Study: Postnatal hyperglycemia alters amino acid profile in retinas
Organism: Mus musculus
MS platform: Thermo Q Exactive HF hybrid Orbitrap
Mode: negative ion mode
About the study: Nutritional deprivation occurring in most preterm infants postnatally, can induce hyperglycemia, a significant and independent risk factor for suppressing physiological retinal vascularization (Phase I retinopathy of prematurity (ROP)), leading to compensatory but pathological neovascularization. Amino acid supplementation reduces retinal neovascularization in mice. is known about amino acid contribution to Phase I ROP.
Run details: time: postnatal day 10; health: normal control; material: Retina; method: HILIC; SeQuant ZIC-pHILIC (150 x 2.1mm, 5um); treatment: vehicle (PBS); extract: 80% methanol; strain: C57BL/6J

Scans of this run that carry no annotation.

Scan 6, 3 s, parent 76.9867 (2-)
59.984, 1.00
76.987, 0.06

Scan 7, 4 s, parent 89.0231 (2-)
89.023, 1.00
59.013, 0.32
98.994, 0.05
87.110, 0.05
95.309, 0.04
56.930, 0.04
84.356, 0.04

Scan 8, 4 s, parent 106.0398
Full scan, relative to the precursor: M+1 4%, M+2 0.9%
106.040, 1.00
65.013, 0.15
64.018, 0.09
89.677, 0.03
63.373, 0.03
63.437, 0.03
51.404, 0.02

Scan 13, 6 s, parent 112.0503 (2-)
112.050, 1.00
52.580, 0.01
110.034, 0.01
59.579, 0.01
66.702, 0.01
51.964, 0.01
56.764, 0.01
89.527, 0.01

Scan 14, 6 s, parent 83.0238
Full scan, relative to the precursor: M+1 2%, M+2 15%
83.024, 1.00
55.779, 0.04
73.418, 0.04

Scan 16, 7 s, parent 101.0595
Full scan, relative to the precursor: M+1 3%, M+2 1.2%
101.060, 1.00
68.770, 0.05
88.348, 0.04

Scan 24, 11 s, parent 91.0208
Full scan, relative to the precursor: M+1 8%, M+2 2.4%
74.990, 1.00
59.966, 0.14
91.021, 0.12
59.013, 0.08
75.961, 0.05

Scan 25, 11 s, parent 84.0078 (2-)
82.253, 1.00
62.680, 0.91
90.616, 0.85
73.797, 0.82
56.044, 0.76
91.442, 0.73

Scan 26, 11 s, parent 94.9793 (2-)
76.969, 1.00
94.979, 0.28

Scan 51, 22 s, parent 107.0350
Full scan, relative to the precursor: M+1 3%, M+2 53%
65.013, 1.00
107.035, 0.92
66.008, 0.05
61.018, 0.02

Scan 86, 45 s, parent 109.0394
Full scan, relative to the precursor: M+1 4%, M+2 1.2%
67.029, 1.00
109.040, 0.43
82.028, 0.16
68.013, 0.13
58.029, 0.13

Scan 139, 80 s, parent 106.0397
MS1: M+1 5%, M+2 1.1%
106.040, 1.00
65.013, 0.18
64.018, 0.17
79.029, 0.01
78.975, 0.01

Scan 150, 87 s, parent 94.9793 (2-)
76.969, 1.00
94.979, 0.28

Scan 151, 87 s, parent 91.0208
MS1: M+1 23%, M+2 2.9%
74.989, 1.00
59.966, 0.16
50.002, 0.11
91.021, 0.10
75.961, 0.08

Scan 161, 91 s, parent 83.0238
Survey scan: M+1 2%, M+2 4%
83.024, 1.00
68.001, 0.10
73.349, 0.06

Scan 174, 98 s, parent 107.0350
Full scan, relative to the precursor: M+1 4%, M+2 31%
65.013, 1.00
107.035, 0.86
66.008, 0.06

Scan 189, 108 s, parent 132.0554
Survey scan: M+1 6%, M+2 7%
132.055, 1.00
91.029, 0.87
67.029, 0.76
81.044, 0.27
105.045, 0.24
50.002, 0.19
65.013, 0.16
70.042, 0.11
92.918, 0.11

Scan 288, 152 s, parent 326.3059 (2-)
326.306, 1.00
324.291, 0.29
213.079, 0.08
296.296, 0.03
282.279, 0.02
308.294, 0.02
184.015, 0.01
267.270, 0.01
303.413, 0.01
183.011, 0.01
226.262, 0.01
283.264, 0.01
130.314, 0.01
83.590, 0.01
236.076, 0.01
274.626, 0.01
179.916, 0.01
303.511, 0.01
279.360, 0.01
265.717, 0.01
202.006, 0.01
75.501, 0.01

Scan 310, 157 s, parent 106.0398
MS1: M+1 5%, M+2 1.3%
106.040, 1.00
65.013, 0.17
64.018, 0.15
61.003, 0.01
104.115, 0.01

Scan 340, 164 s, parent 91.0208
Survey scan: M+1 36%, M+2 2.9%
74.990, 1.00
59.966, 0.12
91.021, 0.11
75.961, 0.07
50.002, 0.06

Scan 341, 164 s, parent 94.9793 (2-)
76.969, 1.00
94.979, 0.23

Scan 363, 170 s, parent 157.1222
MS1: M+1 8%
157.122, 1.00
130.040, 0.03
100.563, 0.02
76.861, 0.01

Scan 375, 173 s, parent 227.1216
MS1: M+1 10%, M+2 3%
227.122, 1.00
86.060, 0.44
215.102, 0.10
215.077, 0.04
93.034, 0.04
121.028, 0.03
194.907, 0.02
133.888, 0.02
66.050, 0.02
53.043, 0.02

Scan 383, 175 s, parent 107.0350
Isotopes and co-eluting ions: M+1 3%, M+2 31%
65.013, 1.00
107.035, 0.72
66.008, 0.09

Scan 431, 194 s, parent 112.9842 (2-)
68.994, 1.00
112.984, 0.03

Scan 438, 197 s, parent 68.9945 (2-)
68.994, 1.00

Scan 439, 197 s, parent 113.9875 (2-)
68.994, 1.00
69.998, 0.96
113.988, 0.07

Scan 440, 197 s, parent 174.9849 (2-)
112.984, 1.00
68.994, 0.87
148.051, 0.13
78.294, 0.11
162.409, 0.10

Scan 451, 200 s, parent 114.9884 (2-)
68.995, 1.00
114.989, 0.04
69.998, 0.03

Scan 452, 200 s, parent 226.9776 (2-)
112.984, 1.00
68.994, 0.65
217.408, 0.06

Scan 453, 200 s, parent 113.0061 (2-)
68.994, 1.00

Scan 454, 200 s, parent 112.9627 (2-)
68.994, 1.00

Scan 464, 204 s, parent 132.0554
91.029, 1.00
132.056, 0.81
67.029, 0.81
113.013, 0.27
96.963, 0.26
96.955, 0.26

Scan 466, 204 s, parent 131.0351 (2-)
131.035, 1.00
89.013, 0.60
68.994, 0.40
65.013, 0.25
69.837, 0.19
67.092, 0.16
71.494, 0.13
51.538, 0.13
64.220, 0.12
64.358, 0.11

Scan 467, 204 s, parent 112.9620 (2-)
68.994, 1.00

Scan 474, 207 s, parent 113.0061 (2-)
68.994, 1.00

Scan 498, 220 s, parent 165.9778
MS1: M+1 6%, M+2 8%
165.978, 1.00
134.006, 0.21
57.974, 0.14
79.956, 0.11
102.033, 0.03
63.943, 0.01

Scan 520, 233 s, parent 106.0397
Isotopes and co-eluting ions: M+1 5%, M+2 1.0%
106.040, 1.00
65.013, 0.21
64.018, 0.14
64.934, 0.02
70.090, 0.02

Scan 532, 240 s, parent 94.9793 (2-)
76.969, 1.00
94.979, 0.28

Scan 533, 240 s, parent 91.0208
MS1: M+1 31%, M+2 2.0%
74.990, 1.00
59.966, 0.13
91.021, 0.08
50.002, 0.06
75.961, 0.05

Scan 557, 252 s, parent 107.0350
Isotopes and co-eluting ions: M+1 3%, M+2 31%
65.013, 1.00
107.035, 0.78
66.008, 0.07
64.005, 0.03

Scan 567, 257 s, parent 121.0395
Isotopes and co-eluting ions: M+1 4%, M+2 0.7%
121.040, 1.00
51.039, 0.84

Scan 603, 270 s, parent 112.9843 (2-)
68.994, 1.00
112.984, 0.03

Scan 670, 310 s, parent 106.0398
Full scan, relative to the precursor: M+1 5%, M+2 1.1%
106.040, 1.00
65.013, 0.21
64.018, 0.16
76.419, 0.03
55.094, 0.02
89.461, 0.02

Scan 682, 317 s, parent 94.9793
76.969, 1.00
94.979, 0.29

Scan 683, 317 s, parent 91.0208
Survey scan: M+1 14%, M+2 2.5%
74.990, 1.00
59.966, 0.15
91.021, 0.08
50.003, 0.05
75.961, 0.04
80.977, 0.02

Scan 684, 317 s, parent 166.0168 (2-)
166.017, 1.00
79.956, 0.67
80.964, 0.03

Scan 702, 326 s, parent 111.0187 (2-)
111.019, 1.00
100.563, 0.10
70.449, 0.10
104.971, 0.09

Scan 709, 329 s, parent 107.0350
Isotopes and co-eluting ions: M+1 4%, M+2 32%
65.013, 1.00
107.035, 0.85
66.008, 0.09

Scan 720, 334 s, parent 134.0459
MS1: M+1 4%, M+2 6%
134.046, 1.00
107.035, 0.25
92.024, 0.08
65.013, 0.02
104.968, 0.01

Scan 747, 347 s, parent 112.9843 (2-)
68.994, 1.00
112.984, 0.04
71.894, 0.03
100.864, 0.03
82.698, 0.03
70.488, 0.03
85.724, 0.03
60.701, 0.03

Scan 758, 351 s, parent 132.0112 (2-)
91.029, 1.00
67.029, 1.00
100.562, 0.49
88.384, 0.44

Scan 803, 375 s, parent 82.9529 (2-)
82.953, 1.00
66.958, 0.09
73.546, 0.01
50.963, 0.01
67.805, 0.01

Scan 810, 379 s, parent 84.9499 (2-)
84.950, 1.00
68.955, 0.09
52.960, 0.01
89.988, 0.01
100.518, 0.01
77.972, 0.01
75.663, 0.01
67.668, 0.01

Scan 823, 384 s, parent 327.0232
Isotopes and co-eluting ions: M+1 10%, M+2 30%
82.953, 1.00
213.086, 0.06
66.958, 0.03

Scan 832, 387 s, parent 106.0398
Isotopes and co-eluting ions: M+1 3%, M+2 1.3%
106.040, 1.00
65.013, 0.18
64.018, 0.16
95.450, 0.02
64.815, 0.02
62.678, 0.02
82.197, 0.01

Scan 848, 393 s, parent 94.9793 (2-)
76.969, 1.00
94.979, 0.26

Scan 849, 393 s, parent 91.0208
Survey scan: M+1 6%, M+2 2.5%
74.990, 1.00
59.966, 0.14
91.021, 0.10
75.961, 0.06
59.981, 0.02

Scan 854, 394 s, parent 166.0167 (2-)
166.017, 1.00
79.956, 0.63
106.979, 0.10
124.007, 0.05
80.964, 0.04
100.040, 0.03
102.055, 0.02

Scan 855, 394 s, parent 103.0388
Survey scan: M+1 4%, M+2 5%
59.013, 1.00
103.039, 0.12
58.970, 0.06
59.776, 0.05
76.866, 0.05
95.703, 0.05

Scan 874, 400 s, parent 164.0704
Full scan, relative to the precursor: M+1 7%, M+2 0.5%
147.044, 1.00
164.071, 0.71
72.008, 0.30
85.047, 0.02

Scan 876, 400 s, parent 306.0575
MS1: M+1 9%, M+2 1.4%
61.987, 1.00
216.179, 0.10

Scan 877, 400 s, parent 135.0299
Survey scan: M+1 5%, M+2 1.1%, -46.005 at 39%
92.024, 1.00
135.030, 0.92
65.013, 0.16
66.008, 0.06
